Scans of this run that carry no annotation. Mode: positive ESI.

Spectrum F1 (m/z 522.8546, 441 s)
81.0680 (2), 95.0867 (3), 109.1007 (4), 111.0794 (2), 133.0872 (10), 177.1127 (4), 283.1781 (2), 283.2630 (100), 284.2671 (28), 285.2664 (4), 333.1874 (4), 377.2122 (3), 413.2440 (2), 419.2468 (3), 459.2776 (2), 474.8136 (2), 481.2620 (2), 497.7887 (2)

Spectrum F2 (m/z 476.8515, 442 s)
81.0691 (2), 83.0880 (1), 89.0606 (3), 95.0843 (2), 109.1033 (3), 123.1164 (2), 133.0847 (3), 177.1117 (1), 239.2331 (2), 251.0472 (4), 283.2628 (100), 283.3084 (1), 284.2665 (22), 285.2685 (4), 307.1064 (3), 363.1733 (3), 377.2171 (2), 385.2162 (2)

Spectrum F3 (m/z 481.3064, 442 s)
79.0536 (4), 95.0876 (6), 107.0853 (5), 109.1028 (5), 115.0753 (4), 124.1226 (4), 133.0708 (4), 147.0517 (3), 171.0626 (4), 283.2633 (100), 283.3345 (5), 284.2659 (29), 285.2704 (7), 290.1665 (4), 302.0743 (4), 377.2134 (6), 419.2229 (4), 481.3044 (42)

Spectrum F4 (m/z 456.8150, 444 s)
77.0361 (10), 79.0522 (10), 97.0695 (10), 109.1340 (11), 135.1186 (10), 139.1130 (12), 145.0974 (19), 147.1242 (11), 149.1359 (10), 175.1104 (10), 178.1700 (11), 185.1374 (12), 245.9941 (10), 283.2635 (100), 284.2661 (26), 329.0928 (12), 370.0508 (10), 455.2846 (17)

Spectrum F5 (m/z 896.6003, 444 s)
105.0701 (6), 155.0719 (4), 166.0932 (4), 270.1895 (5), 283.2600 (13), 284.2633 (8), 285.2704 (5), 311.2938 (5), 312.2902 (4), 354.1772 (5), 469.2886 (5), 575.3512 (6), 666.8881 (5), 857.5584 (4), 873.7413 (5), 893.6459 (4), 894.6036 (9), 896.5984 (100)

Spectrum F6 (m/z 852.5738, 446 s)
133.0854 (45), 155.1239 (38), 163.1115 (42), 177.1114 (44), 188.1038 (36), 283.1483 (39), 283.2645 (79), 284.2654 (55), 309.1658 (39), 311.2877 (44), 366.3745 (37), 493.2511 (36), 493.3467 (50), 819.2782 (36), 848.5184 (36), 849.5579 (100), 850.4727 (52), 850.5602 (41)

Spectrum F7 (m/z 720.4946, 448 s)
89.0591 (13), 95.0882 (13), 133.0845 (13), 177.1115 (19), 184.0726 (14), 188.0999 (10), 283.2620 (13), 287.1451 (9), 311.2937 (100), 312.2955 (36), 313.2991 (11), 347.2596 (15), 419.2346 (9), 443.2694 (10), 560.3179 (10), 716.9587 (12), 717.4633 (13), 720.4882 (45)

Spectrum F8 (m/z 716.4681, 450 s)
165.0884 (15), 177.1139 (16), 221.1281 (13), 227.1280 (26), 239.1520 (15), 255.1218 (12), 283.2616 (12), 309.2753 (20), 311.2937 (100), 312.2981 (31), 319.2292 (12), 391.2902 (13), 401.2321 (16), 415.2263 (13), 417.2192 (18), 418.2262 (14), 455.3679 (12), 716.4766 (14)

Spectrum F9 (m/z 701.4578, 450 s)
97.1165 (9), 133.0838 (17), 175.1524 (10), 177.1127 (19), 184.0733 (10), 227.1338 (9), 247.7267 (12), 283.1780 (9), 311.2941 (100), 312.2963 (38), 339.3232 (11), 347.2555 (10), 377.2142 (13), 383.2380 (10), 428.2633 (9), 513.3360 (12), 630.7439 (10), 657.3802 (9)

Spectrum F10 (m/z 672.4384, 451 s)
102.0686 (6), 133.0850 (12), 149.1310 (8), 157.1019 (5), 175.1008 (5), 177.1121 (27), 221.1170 (5), 221.1394 (5), 265.1653 (6), 283.1761 (11), 283.2641 (16), 287.1523 (5), 311.2935 (100), 312.2978 (29), 339.3230 (6), 347.2542 (6), 377.2137 (6), 672.4367 (14)

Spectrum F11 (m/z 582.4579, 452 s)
109.0716 (5), 109.1000 (4), 121.1060 (4), 161.0629 (5), 168.1010 (6), 179.1361 (4), 240.1750 (4), 267.1268 (5), 283.2634 (100), 284.2667 (28), 285.2688 (8), 297.2780 (11), 339.3236 (5), 378.3327 (5), 451.2257 (5), 461.3412 (5), 564.4025 (4), 579.3911 (10)

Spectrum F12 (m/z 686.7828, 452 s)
89.0583 (21), 133.0876 (26), 188.1038 (18), 227.1308 (20), 281.2379 (28), 283.2628 (23), 298.1791 (21), 311.2946 (100), 312.2977 (29), 339.3271 (17), 387.2298 (18), 426.3575 (25), 463.2552 (18), 497.3739 (17), 505.3417 (30), 589.3400 (18), 635.3890 (20), 661.7600 (17)

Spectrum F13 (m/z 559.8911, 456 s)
85.1030 (30), 89.0599 (54), 131.0705 (27), 133.0857 (100), 177.1125 (82), 221.1401 (36), 225.2557 (27), 239.2346 (28), 283.1751 (49), 301.2074 (44), 311.2919 (41), 333.1847 (46), 347.2532 (27), 377.2116 (55), 419.2293 (37), 421.2430 (30), 471.3206 (30), 557.3743 (25)

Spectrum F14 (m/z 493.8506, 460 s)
87.0455 (40), 89.0589 (45), 133.0860 (100), 134.0913 (35), 177.1111 (85), 215.1836 (28), 221.1398 (34), 227.1293 (34), 255.2299 (33), 283.1743 (35), 289.1625 (43), 333.1891 (56), 349.1852 (35), 377.2159 (51), 421.2386 (38), 437.2353 (42), 463.2480 (27), 481.2585 (48)

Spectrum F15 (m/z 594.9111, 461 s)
89.0610 (59), 95.0881 (39), 97.0986 (34), 133.0853 (95), 175.1074 (26), 177.1127 (100), 221.1332 (25), 247.2446 (28), 295.2965 (22), 297.2786 (24), 349.1709 (24), 393.2048 (30), 413.2745 (22), 419.2184 (23), 437.2359 (23), 481.2491 (28), 592.3903 (37), 593.4008 (28)

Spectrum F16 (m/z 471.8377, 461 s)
85.1021 (38), 89.0612 (40), 95.0850 (85), 105.0692 (50), 133.0829 (76), 137.1333 (100), 169.1059 (59), 171.1177 (54), 199.1467 (52), 213.1614 (63), 233.1192 (50), 239.1481 (45), 306.1265 (43), 333.1811 (53), 362.1844 (55), 375.2013 (37), 377.2149 (50), 435.2188 (41)

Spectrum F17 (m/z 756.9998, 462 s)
87.0439 (2), 89.0591 (4), 133.0854 (9), 177.1118 (9), 178.1133 (2), 184.0727 (3), 221.1348 (5), 283.2619 (4), 309.2791 (3), 311.2935 (100), 312.2965 (26), 313.3031 (4), 377.2180 (4), 421.2461 (2), 484.3253 (2), 585.3970 (2), 701.3973 (3), 756.9960 (2)

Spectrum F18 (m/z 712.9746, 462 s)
89.0606 (3), 133.0862 (7), 166.0916 (2), 177.1124 (5), 221.1377 (3), 283.1758 (2), 309.2801 (1), 311.2943 (100), 312.2972 (25), 313.3006 (2), 333.1902 (2), 355.3183 (1), 377.2137 (2), 421.2382 (2)

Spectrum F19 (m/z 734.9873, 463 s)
89.0623 (3), 95.0835 (1), 133.0863 (11), 166.0974 (1), 177.1128 (6), 221.1369 (2), 243.1201 (1), 243.1505 (2), 283.1742 (2), 283.2643 (2), 309.2784 (1), 311.2942 (100), 312.2978 (23), 313.3004 (3), 333.1891 (1), 377.2119 (4), 421.2414 (1), 733.4728 (2)

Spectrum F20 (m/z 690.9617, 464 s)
89.0602 (3), 133.0861 (7), 144.0768 (2), 177.1129 (4), 188.1037 (1), 221.1362 (2), 283.1740 (1), 311.2942 (100), 312.2971 (27), 313.3008 (2), 377.2149 (2), 421.2400 (2), 441.2807 (1)

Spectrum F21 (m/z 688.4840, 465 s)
89.0605 (4), 95.0870 (1), 109.1024 (2), 131.0719 (1), 133.0859 (9), 144.0802 (1), 177.1120 (6), 221.1369 (2), 267.2662 (2), 283.1729 (3), 309.2766 (1), 311.2938 (100), 312.2972 (22), 313.2985 (3), 333.1860 (2), 377.2130 (2), 421.2379 (3), 485.3099 (1)

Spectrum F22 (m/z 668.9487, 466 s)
89.0608 (3), 95.0855 (2), 115.0752 (1), 131.0672 (1), 133.0861 (8), 177.1133 (4), 188.1031 (1), 221.1388 (2), 243.1225 (1), 283.1760 (2), 289.1578 (1), 311.2939 (100), 312.2969 (23), 313.2999 (3), 333.1892 (1), 377.2117 (3), 421.2414 (2), 471.2928 (1)

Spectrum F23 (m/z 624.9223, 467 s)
89.0604 (2), 133.0864 (5), 177.1124 (3), 221.1367 (1), 311.2943 (100), 312.2969 (20), 313.3000 (2), 377.2151 (2), 421.2404 (1), 622.0297 (2)

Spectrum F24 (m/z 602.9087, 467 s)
89.0603 (2), 133.0860 (4), 177.1123 (2), 311.2941 (100), 312.2969 (21), 313.3003 (2), 333.1876 (1), 377.2136 (1), 421.2403 (2)

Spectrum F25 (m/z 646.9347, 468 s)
87.0425 (2), 89.0593 (3), 95.0865 (2), 109.1014 (3), 123.1163 (2), 133.0861 (6), 144.0761 (2), 177.1128 (4), 221.1370 (3), 283.1751 (3), 287.1517 (2), 311.2932 (100), 312.2973 (23), 313.3061 (2), 333.1924 (2), 377.2155 (3), 469.3525 (2), 499.3255 (2)

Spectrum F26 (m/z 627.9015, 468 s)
89.0600 (3), 109.1023 (2), 133.0871 (3), 177.1129 (4), 188.1004 (2), 311.2935 (100), 312.2972 (32), 313.3007 (5), 333.1872 (3), 377.2143 (4), 378.2196 (2), 421.2430 (3), 439.3553 (2), 527.3851 (1), 551.2982 (2), 613.3307 (2), 614.3431 (2), 627.9008 (63)

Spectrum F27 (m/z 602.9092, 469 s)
89.0607 (2), 133.0867 (5), 144.0766 (1), 177.1133 (2), 311.2941 (100), 312.2974 (20), 313.3000 (3), 333.1883 (2), 377.2125 (2), 421.2368 (1)

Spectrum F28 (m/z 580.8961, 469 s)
89.0605 (1), 133.0863 (3), 177.1123 (2), 311.2941 (100), 312.2975 (18), 313.3006 (2), 377.2148 (2), 421.2387 (1)

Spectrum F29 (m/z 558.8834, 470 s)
89.0604 (2), 109.1016 (1), 133.0862 (3), 177.1119 (1), 311.2947 (100), 312.2977 (19), 313.3011 (2), 333.1880 (1), 377.2140 (2), 421.2410 (1)

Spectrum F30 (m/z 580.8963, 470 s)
89.0611 (3), 95.0861 (1), 109.1014 (2), 133.0868 (4), 177.1116 (3), 311.2944 (100), 312.2974 (22), 313.3008 (3), 333.1879 (1), 377.2131 (3), 421.2389 (3)

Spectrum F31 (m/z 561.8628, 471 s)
89.0614 (1), 95.0871 (1), 97.1029 (1), 109.1018 (2), 111.1165 (1), 133.0865 (3), 144.0750 (1), 177.1117 (2), 309.2785 (1), 311.2941 (100), 312.2969 (33), 313.3010 (4), 333.1890 (2), 377.2144 (4), 421.2418 (3), 471.2927 (1), 529.3352 (1), 561.8623 (76)

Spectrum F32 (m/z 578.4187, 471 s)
89.0611 (5), 95.0877 (3), 100.1144 (2), 109.1031 (2), 133.0874 (8), 144.0795 (3), 177.1116 (5), 311.2941 (100), 312.2966 (23), 313.3021 (4), 326.3073 (2), 333.1815 (2), 377.2138 (4), 421.2434 (2), 499.3253 (3), 551.3218 (2), 575.4355 (9), 576.4403 (3)

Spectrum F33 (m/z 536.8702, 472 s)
89.0609 (2), 95.0864 (1), 109.1019 (1), 133.0862 (4), 177.1119 (2), 311.2944 (100), 312.2973 (21), 313.2997 (2), 333.1877 (2), 377.2138 (2), 421.2408 (1), 525.2876 (1)

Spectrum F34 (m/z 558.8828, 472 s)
89.0615 (4), 95.0841 (2), 109.1030 (1), 133.0854 (4), 177.1118 (2), 221.1390 (1), 239.1488 (1), 263.1638 (3), 311.2939 (100), 312.2969 (20), 313.3018 (3), 333.1878 (2), 377.2160 (3), 421.2389 (4), 471.2893 (2), 523.2601 (1), 525.2809 (1)

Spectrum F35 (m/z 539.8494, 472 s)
81.0722 (2), 89.0610 (2), 95.0847 (2), 109.1018 (2), 133.0862 (4), 177.1106 (3), 311.2938 (100), 312.2971 (33), 313.2996 (3), 333.1862 (2), 377.2131 (6), 421.2434 (2), 485.3083 (2), 499.3233 (2), 525.2868 (3), 527.3586 (2), 537.3773 (4), 539.8486 (58)

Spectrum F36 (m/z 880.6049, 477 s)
133.0852 (1), 177.1130 (1), 283.2646 (3), 309.2797 (1), 311.2939 (8), 312.2983 (6), 313.3004 (3), 397.3266 (2), 878.5960 (1), 880.6049 (100)

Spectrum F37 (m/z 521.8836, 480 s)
115.1142 (52), 117.0880 (34), 173.1543 (100), 311.2176 (56), 369.2618 (24), 371.2355 (22), 387.2749 (29), 389.2563 (57), 390.2485 (32), 429.2787 (39), 430.2868 (23), 445.3140 (32), 447.2919 (29), 485.3465 (38), 505.3341 (24), 519.3643 (46)

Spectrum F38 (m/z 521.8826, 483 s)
117.0913 (27), 131.0867 (29), 147.1219 (26), 173.1524 (64), 215.1256 (27), 221.1491 (27), 237.1051 (33), 271.1693 (30), 311.2230 (75), 331.1917 (27), 371.2402 (47), 387.2732 (31), 389.2484 (100), 427.3053 (32), 429.2791 (29), 485.3691 (38), 487.3205 (33), 489.4843 (28)

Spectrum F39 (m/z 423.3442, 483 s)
109.1072 (9), 119.0853 (7), 121.0995 (13), 133.0985 (7), 145.1034 (8), 147.1171 (8), 157.1021 (8), 159.1204 (8), 173.1296 (8), 190.1678 (8), 193.0820 (8), 205.1951 (8), 213.1585 (13), 215.1802 (7), 229.1951 (7), 285.1948 (9), 407.3489 (10), 423.3456 (100)

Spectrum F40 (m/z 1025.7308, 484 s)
115.1107 (3), 139.1108 (3), 156.1078 (3), 173.1550 (5), 174.1631 (3), 217.1944 (2), 231.1951 (4), 256.8938 (2), 283.2599 (6), 284.2668 (5), 439.3483 (3), 461.2947 (3), 888.1105 (3), 939.0704 (3), 967.6619 (3), 1021.6533 (3), 1023.7080 (7), 1025.7316 (100)

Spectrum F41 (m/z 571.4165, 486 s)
80.0557 (5), 105.0680 (7), 109.1069 (5), 123.0422 (6), 133.0661 (5), 133.0887 (12), 144.0389 (5), 205.2006 (5), 231.1023 (5), 236.1796 (5), 259.2256 (5), 263.1630 (8), 283.2625 (7), 317.1736 (13), 395.3609 (5), 545.0740 (5), 568.6257 (5), 571.4161 (100)

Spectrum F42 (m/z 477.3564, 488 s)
95.0901 (6), 147.1055 (4), 149.0214 (11), 155.1426 (4), 175.1075 (7), 187.1532 (8), 219.1003 (18), 221.1131 (4), 222.1004 (6), 275.1744 (5), 285.1202 (6), 289.1765 (6), 311.2397 (4), 311.2930 (100), 312.0892 (6), 312.2971 (22), 337.1613 (6), 475.3357 (14)

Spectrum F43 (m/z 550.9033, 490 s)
115.1136 (33), 117.0915 (26), 133.0862 (52), 173.1540 (100), 177.1120 (56), 311.2162 (23), 333.1873 (30), 369.2570 (25), 371.2398 (34), 377.2119 (51), 387.2723 (23), 447.2904 (28), 485.3400 (42), 504.3539 (23), 505.3348 (29), 525.2830 (26), 549.3743 (62)

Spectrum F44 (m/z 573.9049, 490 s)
89.0617 (58), 109.1047 (33), 133.0865 (100), 177.1122 (39), 199.0952 (26), 263.1596 (69), 264.1645 (28), 283.1812 (42), 283.2594 (38), 317.1753 (36), 331.1750 (27), 333.1865 (44), 377.2114 (36), 419.2242 (36), 515.3373 (23), 525.2814 (25), 569.3192 (27), 571.4227 (39)

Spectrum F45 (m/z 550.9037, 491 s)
89.0614 (22), 115.1117 (46), 117.0918 (53), 133.0878 (29), 173.1537 (100), 177.1105 (24), 211.0932 (39), 311.2209 (24), 313.1965 (20), 369.2599 (35), 371.2397 (24), 387.2703 (20), 429.2841 (44), 445.3058 (21), 549.3760 (57)

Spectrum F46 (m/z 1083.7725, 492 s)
115.1133 (2), 117.0908 (2), 173.1538 (6), 174.1551 (1), 175.1361 (1), 231.1960 (1), 232.2017 (1), 233.1734 (1), 283.2632 (3), 284.2678 (1), 290.2368 (1), 481.2618 (1), 1079.8120 (3), 1080.7426 (1), 1080.8179 (2), 1081.7070 (1), 1081.8086 (1), 1083.7717 (100)

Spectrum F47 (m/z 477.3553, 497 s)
91.0560 (8), 115.0775 (13), 149.0513 (7), 199.0797 (9), 301.1357 (9), 306.1319 (9), 362.1995 (5), 363.1937 (5), 364.2016 (13), 372.0842 (8), 395.3349 (9), 413.2664 (8), 475.3538 (6), 477.3571 (100)

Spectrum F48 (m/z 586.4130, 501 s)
95.0864 (6), 149.0952 (9), 167.1050 (5), 183.1073 (6), 195.0988 (5), 293.1784 (9), 294.1828 (5), 307.1870 (4), 333.1661 (13), 339.3279 (11), 348.2677 (4), 582.4014 (10), 582.8355 (4), 582.9048 (52), 583.2344 (4), 583.4061 (100), 583.9088 (62), 584.4128 (11)

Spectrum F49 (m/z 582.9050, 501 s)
115.1112 (1), 117.0918 (1), 139.0756 (1), 167.1068 (1), 173.1532 (2), 231.1946 (2), 311.2200 (1), 313.1961 (1), 369.2612 (2), 371.2421 (2), 389.2512 (1), 427.3029 (1), 429.2827 (1), 430.2845 (1), 447.2892 (1), 505.3244 (1), 563.3751 (1), 582.9042 (100)

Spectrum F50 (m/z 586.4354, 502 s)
115.1179 (4), 149.0980 (6), 195.0898 (5), 227.1276 (5), 263.1632 (9), 264.1670 (8), 275.1655 (7), 307.1855 (7), 331.1458 (9), 333.1664 (12), 339.3224 (6), 582.3964 (13), 582.9041 (47), 583.4062 (100), 583.9052 (72), 584.4108 (17), 584.9023 (7), 586.4354 (5)

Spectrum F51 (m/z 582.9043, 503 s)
115.1140 (1), 117.0920 (1), 167.1071 (2), 173.1545 (2), 174.1561 (1), 195.0999 (1), 293.1716 (1), 311.2196 (2), 313.1961 (1), 369.2616 (1), 371.2348 (2), 445.3077 (2), 485.3433 (1), 487.3221 (1), 543.3807 (1), 561.3901 (1), 563.3809 (1), 582.9034 (100)

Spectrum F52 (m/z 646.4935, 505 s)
109.1024 (4), 115.0767 (3), 227.1266 (3), 255.2322 (3), 269.2482 (3), 279.1975 (3), 283.2610 (6), 287.2126 (3), 311.2938 (4), 313.2683 (3), 317.1746 (4), 347.2213 (9), 363.2136 (4), 393.2279 (3), 587.4335 (3), 643.4725 (9), 644.4792 (8), 646.4938 (100)

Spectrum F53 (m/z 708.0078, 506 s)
89.0612 (1), 97.1021 (2), 133.0844 (2), 177.1123 (2), 221.1388 (2), 249.1062 (1), 257.2353 (1), 283.2633 (100), 284.2666 (31), 285.2705 (4), 311.2930 (2), 327.2931 (2), 377.2162 (2), 421.2449 (2), 499.3244 (1), 704.4764 (3), 705.4856 (2), 706.4842 (2)

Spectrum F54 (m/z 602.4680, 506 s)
95.0874 (3), 109.0987 (2), 129.0969 (2), 133.1065 (2), 136.0856 (2), 141.0936 (2), 263.1609 (3), 283.2560 (2), 319.1938 (2), 331.1190 (2), 333.1723 (3), 343.1767 (2), 345.2017 (5), 346.2070 (3), 347.2162 (2), 474.3018 (2), 600.0113 (2), 602.4678 (100)

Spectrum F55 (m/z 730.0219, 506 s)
133.0854 (4), 189.1118 (1), 227.1276 (2), 239.2374 (3), 255.2320 (5), 283.2632 (100), 284.2668 (27), 285.2693 (4), 311.2924 (6), 312.2960 (1), 333.1870 (3), 377.2133 (2), 401.2285 (2), 457.2767 (2), 675.4575 (2), 727.4725 (9), 727.9711 (11), 728.4775 (4)

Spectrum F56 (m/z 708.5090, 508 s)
89.0593 (1), 117.0930 (1), 133.0869 (2), 177.1141 (2), 255.2320 (1), 281.2478 (1), 283.2632 (100), 284.2662 (24), 285.2710 (3), 311.2946 (2), 333.1834 (1), 377.2130 (2), 378.2149 (1), 421.2419 (1), 455.2946 (1), 705.5083 (2), 706.4861 (1), 706.4983 (1)

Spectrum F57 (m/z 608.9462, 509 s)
115.1139 (49), 117.0909 (42), 173.1538 (100), 175.1356 (24), 227.1998 (17), 231.1964 (37), 233.1768 (25), 311.2181 (22), 369.2598 (19), 371.2432 (48), 387.2710 (16), 389.2516 (25), 427.2998 (29), 429.2822 (42), 430.2834 (16), 445.3127 (19), 503.3591 (24), 505.3289 (22)

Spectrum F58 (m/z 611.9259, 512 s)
115.1131 (3), 173.1533 (3), 231.1942 (2), 311.2177 (1), 313.1974 (1), 369.2609 (2), 371.2380 (2), 387.2736 (1), 411.3664 (2), 429.2796 (1), 445.3121 (1), 505.3339 (1), 563.3762 (1), 610.3530 (1), 610.4130 (1), 611.9250 (100)

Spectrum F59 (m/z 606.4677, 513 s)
115.1130 (52), 117.0913 (52), 173.1538 (100), 175.1329 (14), 231.1964 (45), 233.1725 (16), 283.2877 (10), 289.2411 (9), 311.2167 (21), 369.2571 (16), 371.2435 (17), 387.2720 (16), 427.3012 (10), 429.2830 (15), 447.2904 (12), 545.3674 (9), 563.3790 (15), 604.4133 (13)

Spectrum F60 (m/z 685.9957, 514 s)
89.0608 (1), 95.0870 (2), 133.0856 (2), 157.1251 (1), 239.2364 (3), 255.2316 (2), 283.2632 (100), 284.2663 (25), 285.2686 (2), 311.2928 (3), 333.1884 (3), 377.2112 (2), 403.2453 (3), 405.2262 (1), 415.3416 (1), 441.2755 (1), 491.3727 (1), 683.4854 (1)

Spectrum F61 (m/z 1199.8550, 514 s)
133.0841 (9), 145.0686 (6), 147.0512 (5), 159.1054 (5), 163.0790 (8), 167.0570 (6), 173.1528 (9), 177.1115 (9), 207.1042 (20), 239.0925 (7), 251.1313 (7), 283.2633 (18), 295.1567 (8), 311.2907 (17), 311.3372 (6), 661.4511 (6), 1195.8971 (6), 1199.8591 (100)

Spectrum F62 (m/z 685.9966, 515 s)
95.0869 (1), 109.1003 (1), 133.0855 (1), 239.2356 (2), 255.2303 (3), 283.2632 (100), 284.2660 (19), 285.2683 (2), 311.2924 (2), 312.3024 (2), 333.1855 (1), 377.2152 (2), 405.2278 (2), 406.2279 (1), 431.2747 (1), 491.3749 (1), 513.3530 (3), 514.3593 (2)

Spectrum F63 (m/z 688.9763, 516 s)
227.1291 (4), 255.2312 (3), 283.2630 (100), 284.2660 (25), 285.2691 (5), 311.2918 (4), 369.2272 (3), 377.2145 (5), 405.2220 (2), 431.2823 (2), 483.3969 (3), 511.3991 (2), 513.3544 (3), 514.3574 (2), 685.4655 (10), 686.4653 (9), 687.4670 (5), 688.9745 (47)

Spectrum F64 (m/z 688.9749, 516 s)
95.0860 (2), 227.1282 (4), 255.2330 (3), 283.2629 (100), 284.2656 (35), 285.2679 (4), 311.2943 (3), 333.1876 (2), 361.2335 (2), 377.2143 (4), 421.2434 (2), 431.2761 (3), 483.4050 (2), 513.3532 (3), 653.5012 (2), 685.4633 (5), 686.4656 (5), 688.9739 (42)

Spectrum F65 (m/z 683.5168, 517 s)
95.0857 (1), 109.1035 (1), 133.0870 (2), 239.2376 (2), 255.2299 (4), 283.2630 (100), 284.2664 (21), 285.2704 (3), 311.2928 (3), 327.2901 (2), 333.1899 (1), 377.2143 (1), 421.2389 (1), 491.3713 (1), 513.3503 (1), 681.4710 (1)

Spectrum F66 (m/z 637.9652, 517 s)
99.0785 (23), 115.1120 (67), 117.0926 (54), 173.1528 (100), 174.1580 (21), 175.1409 (22), 231.1948 (77), 243.1563 (22), 249.2035 (22), 255.1557 (23), 283.2614 (28), 371.2422 (58), 429.2771 (35), 445.3056 (22), 487.3269 (33), 563.3757 (26), 635.4443 (84), 636.4553 (34)

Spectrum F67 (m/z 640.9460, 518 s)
115.1113 (3), 117.0907 (1), 173.1526 (3), 231.1938 (2), 311.2197 (2), 369.2586 (1), 371.2406 (1), 427.3021 (1), 429.2818 (2), 430.2930 (1), 445.3141 (1), 447.2885 (1), 485.3474 (1), 543.3819 (1), 561.3985 (1), 563.3679 (1), 638.4525 (1), 640.9447 (100)

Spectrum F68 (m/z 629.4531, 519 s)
115.1134 (61), 117.0923 (69), 173.1536 (100), 174.1569 (41), 175.1331 (23), 231.1971 (23), 311.2167 (24), 345.2025 (20), 347.2127 (15), 369.2572 (23), 370.2617 (17), 371.2403 (54), 427.3023 (18), 429.2795 (28), 445.3145 (15), 503.3584 (18), 543.3840 (15), 629.4617 (38)

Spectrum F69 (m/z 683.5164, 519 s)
95.0864 (2), 133.0865 (2), 239.2359 (2), 255.2328 (3), 281.2492 (1), 283.2626 (100), 284.2662 (22), 285.2715 (2), 311.2915 (3), 377.2158 (2), 401.2282 (1), 429.2588 (1), 680.5521 (1)

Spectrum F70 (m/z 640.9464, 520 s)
115.1114 (2), 117.0910 (1), 173.1536 (5), 231.1946 (1), 371.2368 (1), 429.2812 (1), 430.2875 (1), 640.9464 (100)

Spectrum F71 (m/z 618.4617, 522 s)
115.0731 (42), 124.0885 (82), 149.1286 (47), 191.1080 (34), 253.1967 (44), 293.1740 (35), 333.1656 (100), 334.1443 (51), 334.1737 (42), 335.1798 (49), 359.1897 (37), 361.2049 (36), 363.2145 (56), 393.3449 (65), 411.3620 (38), 615.4185 (70), 615.4707 (35), 616.4276 (36)

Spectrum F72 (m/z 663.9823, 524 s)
95.0860 (1), 109.1014 (1), 177.1108 (1), 239.2382 (1), 255.2313 (2), 283.2633 (100), 284.2658 (21), 285.2697 (2), 311.2935 (3), 377.2138 (2), 661.4642 (2), 662.4759 (2)

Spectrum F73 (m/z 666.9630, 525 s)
95.0854 (3), 109.1033 (2), 173.1546 (3), 175.1325 (1), 239.2351 (2), 255.2324 (2), 256.2340 (2), 283.2629 (100), 284.2660 (28), 285.2662 (2), 311.2946 (3), 333.1884 (4), 377.2172 (2), 421.2416 (2), 441.2832 (1), 496.3262 (1), 664.4828 (3), 666.9613 (47)

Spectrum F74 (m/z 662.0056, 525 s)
233.1713 (1), 239.2349 (1), 255.2302 (4), 283.2631 (100), 284.2662 (18), 285.2687 (2), 311.2928 (4), 333.1921 (1), 377.2130 (1), 421.2413 (1), 659.4827 (1)

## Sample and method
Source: Homo sapiens
MS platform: maXis
Time: clinic visit
Treatment: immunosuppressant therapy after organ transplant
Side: Left
Method: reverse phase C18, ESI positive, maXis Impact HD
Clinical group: transplant recipients, chronic illness
Extract: methanol 100%
Material: hand skin swab
Study: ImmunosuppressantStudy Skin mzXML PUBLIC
